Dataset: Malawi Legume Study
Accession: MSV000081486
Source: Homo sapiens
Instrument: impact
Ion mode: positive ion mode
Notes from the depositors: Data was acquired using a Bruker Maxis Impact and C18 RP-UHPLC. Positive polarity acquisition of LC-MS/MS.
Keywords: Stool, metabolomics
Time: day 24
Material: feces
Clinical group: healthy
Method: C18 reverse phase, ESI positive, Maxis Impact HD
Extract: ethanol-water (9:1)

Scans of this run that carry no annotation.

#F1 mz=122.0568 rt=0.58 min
m/e & intensity \\
122.058 & 100 \\
83.070 & 10 \\
113.967 & 10 \\
120.079 & 7 \\

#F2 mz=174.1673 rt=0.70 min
m/e & intensity \\
156.139 & 100 \\
174.167 & 17 \\
157.142 & 10 \\

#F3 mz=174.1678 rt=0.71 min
m/e & intensity \\
156.138 & 100 \\
174.168 & 25 \\
85.065 & 8 \\
114.090 & 7 \\
157.141 & 7 \\

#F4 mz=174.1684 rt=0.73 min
m/e & intensity \\
156.138 & 100 \\
174.165 & 29 \\
85.064 & 11 \\
157.142 & 8 \\
114.092 & 8 \\
150.013 & 7 \\

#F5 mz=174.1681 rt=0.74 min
m/e & intensity \\
156.137 & 100 \\
174.167 & 32 \\
157.142 & 27 \\
85.066 & 15 \\
150.009 & 6 \\
132.003 & 5 \\

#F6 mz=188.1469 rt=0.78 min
m/e & intensity \\
145.133 & 100 \\
128.106 & 80 \\
86.095 & 46 \\
188.150 & 17 \\
131.118 & 13 \\
87.100 & 10 \\
169.131 & 10 \\
146.138 & 8 \\
129.110 & 7 \\
114.968 & 6 \\
141.958 & 6 \\
181.954 & 5 \\
163.939 & 5 \\
159.013 & 4 \\

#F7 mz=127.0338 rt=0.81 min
m/e & intensity \\
84.960 & 100 \\
102.971 & 52 \\
84.045 & 29 \\
109.027 & 19 \\
120.004 & 17 \\
104.963 & 12 \\

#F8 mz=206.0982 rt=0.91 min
m/e & intensity \\
188.070 & 100 \\
146.060 & 69 \\
118.065 & 24 \\
144.079 & 15 \\
170.060 & 12 \\
189.077 & 12 \\
143.074 & 10 \\
132.077 & 7 \\
115.053 & 6 \\

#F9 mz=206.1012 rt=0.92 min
m/e & intensity \\
188.070 & 100 \\
146.060 & 41 \\
144.079 & 16 \\
189.075 & 15 \\
118.064 & 10 \\
132.081 & 8 \\
170.059 & 8 \\
143.075 & 7 \\
147.065 & 7 \\
159.090 & 6 \\
130.068 & 6 \\

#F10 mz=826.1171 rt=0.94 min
m/e & intensity \\
622.031 & 100 \\
205.097 & 38 \\
623.028 & 16 \\
540.008 & 12 \\
621.978 & 11 \\
189.075 & 9 \\
158.975 & 8 \\
467.850 & 7 \\
206.101 & 7 \\
463.942 & 7 \\
625.089 & 7 \\
644.010 & 7 \\
184.999 & 6 \\
481.558 & 6 \\
187.056 & 6 \\
416.916 & 6 \\
450.481 & 6 \\
495.125 & 6 \\

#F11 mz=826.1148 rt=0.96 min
m/e & intensity \\
622.027 & 100 \\
205.097 & 34 \\
623.025 & 24 \\
146.061 & 16 \\
188.068 & 15 \\
206.095 & 9 \\
706.358 & 9 \\
303.949 & 7 \\
507.009 & 7 \\
558.012 & 7 \\
676.501 & 7 \\
381.955 & 7 \\
691.119 & 7 \\
365.980 & 6 \\
419.444 & 6 \\
516.970 & 6 \\
612.434 & 6 \\
801.962 & 6 \\

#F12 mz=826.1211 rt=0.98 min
m/e & intensity \\
622.028 & 100 \\
188.075 & 22 \\
205.098 & 21 \\
644.005 & 16 \\
206.101 & 12 \\
540.981 & 11 \\
205.076 & 10 \\
527.798 & 10 \\
146.062 & 9 \\
515.839 & 9 \\
622.993 & 9 \\
331.959 & 8 \\
520.609 & 8 \\
732.741 & 8 \\
429.021 & 8 \\
540.008 & 7 \\
720.818 & 7 \\
488.973 & 7 \\

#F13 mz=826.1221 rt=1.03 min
m/e & intensity \\
622.031 & 100 \\
205.096 & 38 \\
188.073 & 24 \\
189.074 & 15 \\
201.787 & 12 \\
540.001 & 12 \\
627.022 & 9 \\
144.083 & 8 \\
400.956 & 8 \\
393.987 & 8 \\
568.773 & 8 \\
574.400 & 8 \\
633.394 & 8 \\
477.980 & 7 \\
670.145 & 7 \\
132.078 & 7 \\
322.914 & 7 \\
334.880 & 7 \\

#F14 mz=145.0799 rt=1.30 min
m/e & intensity \\
127.035 & 100 \\
84.960 & 77 \\
143.028 & 58 \\
117.070 & 51 \\
142.066 & 46 \\
143.071 & 45 \\
145.081 & 45 \\
98.976 & 38 \\
116.001 & 36 \\
120.978 & 36 \\
120.957 & 34 \\
98.060 & 28 \\

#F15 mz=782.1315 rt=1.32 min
m/e & intensity \\
144.079 & 100 \\
161.107 & 65 \\
622.029 & 24 \\
540.001 & 9 \\
644.005 & 9 \\
623.034 & 7 \\
438.494 & 6 \\
445.713 & 6 \\
576.912 & 5 \\
730.552 & 5 \\
395.151 & 5 \\
678.687 & 5 \\
457.982 & 5 \\
760.989 & 5 \\
83.022 & 4 \\
148.124 & 4 \\
145.090 & 4 \\
601.468 & 4 \\

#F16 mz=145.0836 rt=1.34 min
m/e & intensity \\
118.063 & 100 \\
120.924 & 92 \\
99.051 & 84 \\
105.021 & 81 \\
138.992 & 70 \\
129.057 & 65 \\
145.082 & 54 \\
118.961 & 51 \\
99.096 & 46 \\

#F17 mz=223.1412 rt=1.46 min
m/e & intensity \\
223.140 & 100 \\
199.994 & 16 \\
177.983 & 11 \\
177.118 & 10 \\
89.060 & 10 \\
219.017 & 9 \\
163.144 & 7 \\
169.068 & 7 \\
178.110 & 7 \\
149.128 & 7 \\
216.971 & 7 \\
183.911 & 6 \\
201.978 & 6 \\
177.047 & 6 \\
182.983 & 6 \\
121.104 & 5 \\
198.919 & 5 \\

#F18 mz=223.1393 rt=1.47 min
m/e & intensity \\
223.141 & 100 \\
205.949 & 10 \\
218.870 & 10 \\
115.997 & 9 \\
139.015 & 9 \\
184.971 & 9 \\
199.991 & 8 \\
125.049 & 8 \\
181.994 & 8 \\
131.970 & 7 \\
217.083 & 7 \\
221.085 & 7 \\
187.068 & 6 \\
95.084 & 5 \\
218.957 & 5 \\
170.963 & 5 \\
188.129 & 5 \\

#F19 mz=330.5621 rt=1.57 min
m/e & intensity \\
162.054 & 100 \\
282.028 & 50 \\
208.062 & 26 \\
149.056 & 25 \\
163.059 & 24 \\
238.037 & 24 \\
220.025 & 20 \\
300.039 & 19 \\
190.049 & 18 \\
254.027 & 17 \\
190.076 & 12 \\
210.042 & 12 \\
264.246 & 10 \\
256.063 & 9 \\
200.025 & 9 \\
293.837 & 9 \\
117.052 & 8 \\
218.154 & 8 \\

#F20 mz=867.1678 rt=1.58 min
m/e & intensity \\
453.059 & 100 \\
282.029 & 61 \\
660.124 & 54 \\
471.073 & 46 \\
454.062 & 36 \\
264.025 & 34 \\
661.107 & 17 \\
819.962 & 15 \\
661.014 & 13 \\
256.057 & 12 \\
283.036 & 11 \\
300.036 & 11 \\
472.077 & 10 \\
209.060 & 10 \\
535.660 & 10 \\
480.015 & 9 \\
662.112 & 9 \\
246.004 & 9 \\

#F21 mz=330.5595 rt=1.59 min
m/e & intensity \\
162.056 & 100 \\
282.028 & 52 \\
220.029 & 22 \\
208.064 & 21 \\
264.018 & 19 \\
208.026 & 15 \\
236.040 & 14 \\
210.044 & 14 \\
314.373 & 13 \\
230.038 & 11 \\
283.039 & 11 \\
149.056 & 10 \\
190.047 & 10 \\
256.044 & 10 \\
163.060 & 9 \\
217.992 & 9 \\
200.005 & 9 \\
306.016 & 8 \\

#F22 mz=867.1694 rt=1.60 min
m/e & intensity \\
453.064 & 100 \\
282.031 & 49 \\
471.070 & 43 \\
660.119 & 31 \\
454.060 & 25 \\
264.016 & 16 \\
473.071 & 10 \\
283.026 & 10 \\
661.121 & 9 \\
665.519 & 8 \\
241.113 & 7 \\
455.004 & 7 \\
647.120 & 7 \\
553.291 & 7 \\
778.463 & 7 \\
554.568 & 6 \\
648.704 & 6 \\
663.494 & 6 \\

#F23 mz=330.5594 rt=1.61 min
m/e & intensity \\
162.055 & 100 \\
282.028 & 83 \\
208.057 & 25 \\
190.048 & 23 \\
149.058 & 23 \\
264.024 & 19 \\
256.046 & 17 \\
300.036 & 15 \\
191.047 & 14 \\
202.018 & 14 \\
263.999 & 11 \\
310.023 & 10 \\
283.035 & 9 \\
284.031 & 9 \\
236.022 & 9 \\
312.995 & 8 \\
238.033 & 8 \\
134.061 & 7 \\

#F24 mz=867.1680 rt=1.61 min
m/e & intensity \\
453.062 & 100 \\
282.032 & 97 \\
454.064 & 33 \\
471.073 & 33 \\
455.069 & 27 \\
660.115 & 21 \\
472.075 & 19 \\
300.037 & 18 \\
264.022 & 15 \\
246.023 & 14 \\
256.049 & 14 \\
283.030 & 11 \\
218.014 & 11 \\
471.975 & 11 \\
301.044 & 11 \\
199.015 & 10 \\
657.087 & 10 \\
192.025 & 9 \\

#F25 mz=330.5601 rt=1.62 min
m/e & intensity \\
162.056 & 100 \\
282.031 & 70 \\
149.060 & 27 \\
190.053 & 27 \\
208.055 & 20 \\
256.046 & 17 \\
210.043 & 16 \\
300.034 & 13 \\
200.001 & 13 \\
254.033 & 11 \\
238.036 & 10 \\
236.018 & 10 \\
95.082 & 9 \\
144.044 & 9 \\
169.222 & 8 \\
220.021 & 8 \\
228.062 & 8 \\
202.015 & 8 \\

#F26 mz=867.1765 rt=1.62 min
m/e & intensity \\
453.062 & 100 \\
264.022 & 43 \\
282.029 & 36 \\
454.067 & 34 \\
660.125 & 27 \\
471.069 & 25 \\
472.075 & 22 \\
453.016 & 15 \\
333.952 & 14 \\
455.069 & 12 \\
584.353 & 12 \\
509.021 & 11 \\
668.968 & 11 \\
523.965 & 11 \\
661.113 & 11 \\
760.527 & 11 \\
473.087 & 10 \\
662.869 & 10 \\

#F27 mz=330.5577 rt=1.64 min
m/e & intensity \\
282.027 & 100 \\
162.054 & 62 \\
208.059 & 48 \\
149.062 & 35 \\
192.031 & 21 \\
300.032 & 18 \\
238.041 & 17 \\
246.010 & 12 \\
210.049 & 11 \\
266.034 & 11 \\
254.036 & 11 \\
329.015 & 10 \\
190.047 & 9 \\
174.019 & 9 \\
253.126 & 8 \\
246.068 & 8 \\
256.002 & 8 \\
264.003 & 8 \\

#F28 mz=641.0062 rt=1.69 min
m/e & intensity \\
640.999 & 100 \\
602.022 & 41 \\
393.972 & 39 \\
569.462 & 37 \\
345.988 & 35 \\
456.990 & 34 \\
519.875 & 32 \\
442.860 & 31 \\
589.184 & 30 \\
637.995 & 30 \\
286.943 & 29 \\
355.954 & 29 \\
502.136 & 29 \\
434.110 & 25 \\
632.956 & 25 \\
284.023 & 23 \\
541.995 & 23 \\
457.975 & 22 \\

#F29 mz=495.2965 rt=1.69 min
m/e & intensity \\
495.296 & 100 \\
155.117 & 14 \\
229.203 & 12 \\
129.138 & 8 \\
493.281 & 8 \\
239.108 & 7 \\
466.268 & 6 \\
267.100 & 5 \\
100.079 & 4 \\
147.048 & 4 \\
107.048 & 3 \\
225.092 & 3 \\
467.279 & 3 \\
322.142 & 3 \\
493.207 & 3 \\
253.085 & 2 \\
202.021 & 2 \\
145.064 & 2 \\

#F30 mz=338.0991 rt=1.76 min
m/e & intensity \\
336.188 & 100 \\
261.063 & 92 \\
110.977 & 78 \\
194.029 & 72 \\
299.018 & 67 \\
336.218 & 64 \\
152.923 & 61 \\
234.065 & 61 \\
206.090 & 58 \\
222.027 & 58 \\
246.143 & 58 \\
323.211 & 58 \\
259.131 & 56 \\
288.120 & 56 \\
215.052 & 53 \\
331.224 & 53 \\
225.965 & 50 \\
149.006 & 47 \\

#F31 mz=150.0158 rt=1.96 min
m/e & intensity \\
150.013 & 100 \\
99.001 & 10 \\
132.008 & 10 \\
104.007 & 10 \\
128.019 & 9 \\
126.114 & 9 \\
122.019 & 8 \\
86.993 & 5 \\
114.091 & 5 \\

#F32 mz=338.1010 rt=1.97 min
m/e & intensity \\
338.105 & 100 \\
336.222 & 49 \\
294.243 & 29 \\
272.997 & 21 \\
319.187 & 20 \\
251.158 & 20 \\
129.135 & 18 \\
313.227 & 18 \\
246.168 & 17 \\
263.877 & 16 \\
120.079 & 15 \\
229.089 & 15 \\
262.109 & 15 \\
305.218 & 15 \\
140.066 & 14 \\
163.035 & 14 \\
251.097 & 14 \\
265.127 & 14 \\

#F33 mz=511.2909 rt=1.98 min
m/e & intensity \\
511.292 & 100 \\
437.202 & 17 \\
494.262 & 14 \\
366.133 & 12 \\
275.021 & 11 \\
112.111 & 10 \\
404.046 & 9 \\
374.147 & 8 \\
395.163 & 8 \\
422.872 & 8 \\
290.122 & 8 \\
414.260 & 8 \\
172.002 & 8 \\
300.021 & 7 \\
476.202 & 7 \\
115.086 & 7 \\
354.155 & 7 \\
362.050 & 7 \\

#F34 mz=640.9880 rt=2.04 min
m/e & intensity \\
602.016 & 100 \\
545.190 & 49 \\
238.010 & 43 \\
638.736 & 43 \\
287.947 & 42 \\
355.959 & 42 \\
405.469 & 42 \\
315.062 & 41 \\
326.945 & 38 \\
638.320 & 38 \\
524.462 & 36 \\
160.993 & 35 \\
500.370 & 35 \\
506.901 & 35 \\
201.980 & 33 \\
495.962 & 33 \\
178.132 & 32 \\
373.070 & 32 \\

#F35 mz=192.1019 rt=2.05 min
m/e & intensity \\
192.100 & 100 \\
149.081 & 12 \\
167.973 & 12 \\
179.042 & 11 \\
117.049 & 9 \\
160.032 & 9 \\
178.039 & 9 \\
150.054 & 9 \\
107.047 & 9 \\
131.019 & 9 \\
125.095 & 7 \\
163.006 & 7 \\
168.984 & 7 \\
122.095 & 7 \\
140.032 & 6 \\
189.038 & 5 \\

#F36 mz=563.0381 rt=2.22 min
m/e & intensity \\
293.014 & 100 \\
295.009 & 21 \\
311.023 & 16 \\
439.135 & 7 \\
500.029 & 6 \\
294.009 & 6 \\
340.954 & 5 \\
380.291 & 5 \\
158.006 & 5 \\
248.083 & 5 \\
394.001 & 5 \\
422.166 & 5 \\
269.177 & 5 \\
349.982 & 5 \\
439.051 & 5 \\
445.217 & 5 \\
560.282 & 5 \\
375.449 & 4 \\

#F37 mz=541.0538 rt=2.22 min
m/e & intensity \\
271.034 & 100 \\
156.011 & 36 \\
272.031 & 16 \\
363.014 & 12 \\
238.036 & 10 \\
116.027 & 9 \\
270.994 & 7 \\
273.035 & 7 \\
189.008 & 6 \\
385.943 & 6 \\
272.991 & 6 \\
538.799 & 6 \\
183.000 & 6 \\
149.019 & 5 \\
344.961 & 5 \\
426.039 & 5 \\
117.073 & 5 \\
179.072 & 5 \\

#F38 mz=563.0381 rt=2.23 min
m/e & intensity \\
293.014 & 100 \\
294.014 & 20 \\
271.030 & 17 \\
295.010 & 15 \\
311.019 & 7 \\
254.159 & 6 \\
285.047 & 5 \\
271.998 & 5 \\
292.932 & 5 \\
475.523 & 5 \\
296.100 & 5 \\
331.227 & 5 \\
295.153 & 5 \\
158.008 & 4 \\
195.004 & 4 \\
360.975 & 4 \\
457.994 & 4 \\
317.226 & 4 \\

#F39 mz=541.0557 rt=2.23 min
m/e & intensity \\
271.031 & 100 \\
156.011 & 42 \\
272.033 & 17 \\
273.026 & 9 \\
363.001 & 7 \\
116.032 & 6 \\
492.938 & 6 \\
185.057 & 6 \\
413.037 & 6 \\
143.123 & 5 \\
386.025 & 5 \\
185.101 & 5 \\
255.033 & 5 \\
271.076 & 5 \\
219.111 & 5 \\
177.969 & 4 \\
281.042 & 4 \\
284.058 & 4 \\

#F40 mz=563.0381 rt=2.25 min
m/e & intensity \\
293.014 & 100 \\
311.022 & 24 \\
271.032 & 17 \\
323.105 & 12 \\
253.239 & 10 \\
501.870 & 10 \\
98.059 & 9 \\
294.027 & 9 \\
213.135 & 9 \\
386.685 & 8 \\
289.946 & 8 \\
459.924 & 8 \\
154.108 & 7 \\
314.098 & 7 \\
363.010 & 7 \\
479.017 & 7 \\
526.006 & 7 \\
168.051 & 7 \\

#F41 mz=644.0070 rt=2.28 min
m/e & intensity \\
644.014 & 100 \\
602.027 & 14 \\
638.703 & 11 \\
467.327 & 8 \\
539.701 & 8 \\
139.874 & 8 \\
378.152 & 8 \\
419.332 & 8 \\
561.479 & 7 \\
377.150 & 7 \\
623.391 & 7 \\
217.101 & 7 \\
595.598 & 6 \\
317.059 & 6 \\
460.976 & 6 \\
598.961 & 6 \\
503.078 & 6 \\
157.986 & 6 \\

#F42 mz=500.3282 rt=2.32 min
m/e & intensity \\
497.302 & 100 \\
206.117 & 26 \\
498.303 & 20 \\
500.331 & 11 \\
277.195 & 10 \\
468.285 & 10 \\
498.268 & 9 \\
480.279 & 8 \\
425.254 & 7 \\
226.096 & 7 \\
454.257 & 7 \\
496.305 & 6 \\
228.102 & 5 \\
479.288 & 5 \\
112.112 & 5 \\
129.140 & 5 \\
227.091 & 5 \\
327.165 & 4 \\

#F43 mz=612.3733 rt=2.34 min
m/e & intensity \\
118.086 & 100 \\
495.296 & 23 \\
612.368 & 12 \\
496.298 & 11 \\
529.075 & 8 \\
521.134 & 6 \\
351.175 & 6 \\
472.364 & 5 \\
355.194 & 5 \\
407.051 & 5 \\
208.960 & 4 \\
213.125 & 4 \\
241.043 & 4 \\
204.122 & 4 \\
299.876 & 4 \\

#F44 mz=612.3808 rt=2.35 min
m/e & intensity \\
118.085 & 100 \\
495.297 & 35 \\
612.375 & 22 \\
496.300 & 22 \\
155.119 & 16 \\
452.244 & 12 \\
481.993 & 12 \\
343.178 & 12 \\
472.740 & 11 \\
182.164 & 11 \\
280.093 & 10 \\
363.977 & 10 \\
543.999 & 10 \\
407.706 & 9 \\
577.593 & 9 \\
431.664 & 9 \\
496.986 & 9 \\
104.142 & 8 \\

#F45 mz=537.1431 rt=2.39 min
m/e & intensity \\
241.039 & 100 \\
389.089 & 95 \\
223.028 & 84 \\
371.080 & 72 \\
205.016 & 37 \\
259.048 & 21 \\
372.085 & 17 \\
242.043 & 16 \\
390.094 & 16 \\
224.031 & 7 \\
187.009 & 6 \\
206.022 & 5 \\
412.108 & 4 \\

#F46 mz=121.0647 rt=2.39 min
m/e & intensity \\
121.063 & 100 \\
103.052 & 13 \\
93.071 & 10 \\
95.048 & 8 \\
116.025 & 7 \\
107.020 & 6 \\
105.038 & 5 \\
96.052 & 5 \\
99.948 & 4 \\
78.984 & 4 \\

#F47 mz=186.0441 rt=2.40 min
m/e & intensity \\
121.064 & 100 \\
149.058 & 56 \\
186.047 & 31 \\
107.054 & 14 \\
93.069 & 14 \\
150.065 & 12 \\
103.051 & 10 \\
169.021 & 10 \\
122.072 & 9 \\
112.020 & 8 \\
148.830 & 8 \\
176.031 & 7 \\
144.069 & 7 \\
177.025 & 7 \\
181.126 & 7 \\
162.049 & 6 \\
95.044 & 6 \\
130.018 & 6 \\

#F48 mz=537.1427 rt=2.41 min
m/e & intensity \\
241.038 & 100 \\
389.091 & 99 \\
223.028 & 83 \\
371.082 & 71 \\
205.017 & 27 \\
259.048 & 26 \\
390.096 & 17 \\
372.086 & 16 \\
224.032 & 10 \\
242.046 & 8 \\
391.090 & 7 \\
206.019 & 6 \\
187.006 & 6 \\
245.029 & 6 \\
260.058 & 5 \\
301.070 & 5 \\
412.110 & 5 \\
264.054 & 4 \\

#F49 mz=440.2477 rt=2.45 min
m/e & intensity \\
423.232 & 100 \\
252.101 & 56 \\
352.155 & 35 \\
351.167 & 34 \\
369.178 & 31 \\
383.078 & 28 \\
253.089 & 24 \\
438.245 & 23 \\
422.247 & 19 \\
424.242 & 19 \\
418.064 & 18 \\
213.095 & 18 \\
374.745 & 17 \\
381.015 & 17 \\
215.094 & 16 \\
292.773 & 16 \\
424.211 & 16 \\
335.945 & 15 \\

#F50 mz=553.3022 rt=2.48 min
m/e & intensity \\
553.309 & 100 \\
100.077 & 18 \\
171.148 & 18 \\
437.218 & 14 \\
300.056 & 13 \\
418.163 & 11 \\
396.128 & 10 \\
416.157 & 10 \\
209.057 & 10 \\
366.157 & 10 \\
278.191 & 9 \\
443.008 & 9 \\
123.039 & 9 \\
330.990 & 9 \\
487.457 & 9 \\
488.132 & 9 \\
446.949 & 8 \\
508.545 & 8 \\

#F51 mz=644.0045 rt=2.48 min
m/e & intensity \\
641.012 & 100 \\
602.039 & 53 \\
375.168 & 49 \\
459.171 & 43 \\
381.442 & 42 \\
336.030 & 39 \\
195.073 & 38 \\
301.142 & 38 \\
299.035 & 36 \\
371.164 & 36 \\
206.978 & 32 \\
368.882 & 32 \\
489.570 & 32 \\
585.037 & 32 \\
272.057 & 31 \\
561.450 & 31 \\
279.054 & 30 \\
317.138 & 30 \\

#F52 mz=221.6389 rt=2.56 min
m/e & intensity \\
107.049 & 100 \\
206.118 & 49 \\
121.068 & 6 \\
216.969 & 5 \\
108.048 & 5 \\
207.038 & 4 \\
209.076 & 4 \\
149.053 & 4 \\
119.051 & 4 \\
175.013 & 4 \\

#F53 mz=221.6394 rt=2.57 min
m/e & intensity \\
107.048 & 100 \\
206.118 & 30 \\
121.064 & 10 \\
108.051 & 10 \\
207.120 & 8 \\
149.059 & 4 \\

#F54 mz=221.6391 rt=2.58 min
m/e & intensity \\
107.048 & 100 \\
206.116 & 52 \\
121.064 & 14 \\
108.049 & 11 \\
100.075 & 4 \\

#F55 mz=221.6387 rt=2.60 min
m/e & intensity \\
107.048 & 100 \\
206.117 & 60 \\
207.124 & 7 \\
149.060 & 7 \\
100.078 & 6 \\
112.110 & 4 \\
150.064 & 4 \\

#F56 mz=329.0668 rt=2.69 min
m/e & intensity \\
329.069 & 100 \\
229.037 & 36 \\
211.028 & 29 \\
311.050 & 27 \\
309.019 & 25 \\
287.115 & 15 \\
149.061 & 15 \\
151.005 & 14 \\
310.030 & 13 \\
154.098 & 13 \\
315.078 & 13 \\
210.044 & 11 \\
299.006 & 11 \\
327.031 & 11 \\
203.068 & 10 \\
228.936 & 10 \\
208.991 & 9 \\
202.025 & 9 \\

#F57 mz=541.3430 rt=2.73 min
m/e & intensity \\
541.337 & 100 \\
100.076 & 17 \\
376.061 & 14 \\
206.118 & 13 \\
474.996 & 13 \\
354.908 & 12 \\
330.778 & 12 \\
375.286 & 11 \\
171.149 & 11 \\
465.695 & 10 \\
207.130 & 9 \\
270.110 & 9 \\
324.101 & 9 \\
387.040 & 9 \\
475.117 & 9 \\
86.096 & 9 \\
431.909 & 9 \\
498.199 & 9 \\

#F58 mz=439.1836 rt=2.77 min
m/e & intensity \\
439.187 & 100 \\
201.054 & 26 \\
422.164 & 21 \\
323.105 & 17 \\
147.046 & 12 \\
256.061 & 9 \\
291.065 & 7 \\
186.034 & 4 \\
423.167 & 4 \\
324.100 & 4 \\
202.061 & 4 \\
204.100 & 4 \\
292.200 & 4 \\
296.108 & 4 \\
394.195 & 4 \\
308.037 & 3 \\
404.933 & 3 \\
409.062 & 3 \\

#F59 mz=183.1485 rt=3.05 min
m/e & intensity \\
156.136 & 100 \\
183.148 & 81 \\
159.968 & 21 \\
131.975 & 17 \\
157.142 & 17 \\
113.963 & 15 \\
177.978 & 13 \\
97.968 & 8 \\
141.959 & 8 \\
179.110 & 7 \\
176.145 & 7 \\
161.098 & 7 \\
85.066 & 7 \\
95.018 & 6 \\
140.036 & 6 \\
76.930 & 5 \\
143.089 & 5 \\
165.086 & 5 \\

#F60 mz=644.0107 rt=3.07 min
m/e & intensity \\
644.015 & 100 \\
642.348 & 7 \\
247.925 & 6 \\
457.202 & 6 \\
634.773 & 6 \\
445.196 & 5 \\
558.862 & 5 \\
566.999 & 5 \\
204.985 & 5 \\
456.025 & 5 \\
589.150 & 5 \\
602.028 & 4 \\
623.050 & 4 \\
257.067 & 4 \\
267.041 & 4 \\
299.102 & 4 \\
448.932 & 4 \\
457.006 & 4 \\

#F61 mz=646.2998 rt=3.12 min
m/e & intensity \\
644.013 & 100 \\
646.296 & 21 \\
425.219 & 9 \\
643.907 & 9 \\
603.023 & 7 \\
390.028 & 7 \\
488.161 & 6 \\
463.821 & 6 \\
490.074 & 6 \\
590.644 & 6 \\
428.911 & 6 \\
537.638 & 6 \\
311.981 & 6 \\
511.557 & 5 \\
517.143 & 5 \\
533.682 & 5 \\
143.112 & 5 \\
158.080 & 5 \\

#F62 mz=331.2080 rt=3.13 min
m/e & intensity \\
331.209 & 100 \\
149.057 & 14 \\
329.195 & 10 \\
205.004 & 4 \\
329.135 & 4 \\
149.006 & 3 \\
281.980 & 3 \\
291.021 & 3 \\
193.044 & 3 \\
210.176 & 3 \\
157.020 & 2 \\
116.059 & 2 \\
220.107 & 2 \\
136.052 & 2 \\
141.021 & 2 \\
155.015 & 2 \\
197.012 & 2 \\
221.085 & 2 \\

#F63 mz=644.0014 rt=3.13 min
m/e & intensity \\
644.009 & 100 \\
206.119 & 21 \\
402.130 & 15 \\
575.725 & 12 \\
490.043 & 11 \\
296.989 & 10 \\
337.103 & 10 \\
464.930 & 10 \\
477.171 & 10 \\
458.319 & 10 \\
519.484 & 10 \\
414.113 & 10 \\
196.078 & 9 \\
371.070 & 9 \\
428.885 & 9 \\
503.601 & 9 \\
185.130 & 9 \\
641.203 & 9 \\

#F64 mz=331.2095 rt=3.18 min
m/e & intensity \\
331.210 & 100 \\
149.061 & 18 \\
329.190 & 8 \\
215.136 & 4 \\
201.012 & 4 \\
318.205 & 3 \\
102.056 & 3 \\
300.899 & 3 \\
177.928 & 3 \\
281.108 & 3 \\
329.247 & 3 \\
192.907 & 2 \\
241.102 & 2 \\
322.149 & 2 \\
105.032 & 2 \\
265.031 & 2 \\
270.998 & 2 \\
309.055 & 2 \\

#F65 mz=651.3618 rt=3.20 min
m/e & intensity \\
651.355 & 100 \\
633.353 & 72 \\
567.312 & 39 \\
337.106 & 36 \\
282.136 & 35 \\
359.193 & 26 \\
622.018 & 23 \\
369.174 & 21 \\
387.186 & 21 \\
597.325 & 21 \\
264.121 & 18 \\
341.184 & 17 \\
500.264 & 17 \\
536.294 & 17 \\
377.209 & 16 \\
572.104 & 16 \\
482.259 & 16 \\
634.349 & 16 \\

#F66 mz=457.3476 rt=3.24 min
m/e & intensity \\
457.345 & 100 \\
386.266 & 15 \\
437.230 & 9 \\
277.205 & 8 \\
243.176 & 8 \\
116.061 & 8 \\
364.038 & 7 \\
409.128 & 7 \\
411.991 & 7 \\
119.083 & 7 \\
256.082 & 7 \\
290.161 & 7 \\
313.126 & 7 \\
373.191 & 6 \\
384.213 & 6 \\
103.124 & 6 \\
169.090 & 6 \\
349.921 & 6 \\

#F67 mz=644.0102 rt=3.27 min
m/e & intensity \\
644.015 & 100 \\
626.273 & 15 \\
524.347 & 12 \\
640.995 & 12 \\
619.282 & 12 \\
518.033 & 11 \\
487.964 & 10 \\
563.613 & 10 \\
641.032 & 10 \\
416.102 & 10 \\
466.178 & 10 \\
204.083 & 9 \\
318.006 & 9 \\
435.169 & 9 \\
177.110 & 9 \\
196.053 & 9 \\
240.164 & 9 \\
256.130 & 9 \\

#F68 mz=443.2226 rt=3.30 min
m/e & intensity \\
177.056 & 100 \\
267.172 & 32 \\
250.143 & 31 \\
145.028 & 30 \\
178.056 & 23 \\
149.059 & 14 \\
441.108 & 13 \\
146.031 & 13 \\
251.148 & 11 \\
152.079 & 11 \\
377.673 & 10 \\
249.163 & 9 \\
423.020 & 9 \\
177.015 & 8 \\
295.852 & 8 \\
364.174 & 8 \\
373.239 & 7 \\
238.053 & 7 \\

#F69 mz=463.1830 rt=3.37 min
m/e & intensity \\
463.184 & 100 \\
120.077 & 11 \\
392.471 & 10 \\
461.349 & 10 \\
443.166 & 9 \\
342.776 & 8 \\
162.129 & 8 \\
419.166 & 8 \\
180.104 & 8 \\
137.049 & 7 \\
274.120 & 7 \\
285.098 & 7 \\
427.374 & 7 \\
120.029 & 7 \\
141.103 & 7 \\
183.053 & 7 \\
338.018 & 7 \\
453.169 & 7 \\

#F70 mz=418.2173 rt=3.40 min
m/e & intensity \\
294.137 & 100 \\
418.217 & 44 \\
295.139 & 21 \\
233.108 & 12 \\
363.101 & 10 \\
270.991 & 9 \\
235.190 & 8 \\
235.126 & 7 \\
221.103 & 6 \\
229.000 & 6 \\
249.137 & 6 \\
283.133 & 6 \\
304.896 & 6 \\
416.277 & 6 \\
224.232 & 6 \\
262.151 & 6 \\
343.040 & 6 \\
187.073 & 6 \\

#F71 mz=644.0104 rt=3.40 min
m/e & intensity \\
644.010 & 100 \\
602.013 & 8 \\
310.233 & 8 \\
635.790 & 8 \\
200.103 & 7 \\
549.226 & 7 \\
278.087 & 6 \\
313.030 & 6 \\
456.020 & 6 \\
472.537 & 6 \\
145.027 & 6 \\
271.086 & 6 \\
537.107 & 6 \\
442.998 & 6 \\
145.052 & 5 \\
185.092 & 5 \\
236.086 & 5 \\
303.171 & 5 \\

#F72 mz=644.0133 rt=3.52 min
m/e & intensity \\
644.009 & 100 \\
642.378 & 15 \\
602.016 & 14 \\
237.130 & 12 \\
557.937 & 11 \\
208.054 & 11 \\
180.091 & 10 \\
342.892 & 10 \\
637.851 & 10 \\
108.039 & 10 \\
295.205 & 10 \\
401.089 & 10 \\
402.087 & 10 \\
131.083 & 9 \\
124.064 & 9 \\
178.981 & 9 \\
418.383 & 9 \\
588.448 & 9 \\

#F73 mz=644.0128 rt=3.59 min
m/e & intensity \\
644.006 & 100 \\
642.313 & 22 \\
400.916 & 16 \\
641.338 & 12 \\
641.006 & 10 \\
552.549 & 8 \\
181.086 & 8 \\
294.971 & 8 \\
621.149 & 8 \\
590.325 & 7 \\
191.066 & 7 \\
602.049 & 7 \\
443.712 & 7 \\
584.835 & 7 \\
225.104 & 7 \\
388.228 & 7 \\
409.202 & 7 \\
527.941 & 7 \\

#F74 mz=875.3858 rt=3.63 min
m/e & intensity \\
875.385 & 100 \\
872.514 & 9 \\
685.733 & 9 \\
545.777 & 8 \\
531.314 & 8 \\
421.050 & 7 \\
203.100 & 7 \\
341.105 & 7 \\
508.976 & 7 \\
344.175 & 6 \\
430.245 & 6 \\
725.917 & 6 \\
208.106 & 6 \\
358.129 & 6 \\
401.135 & 6 \\
573.580 & 6 \\
602.991 & 6 \\
781.665 & 6 \\
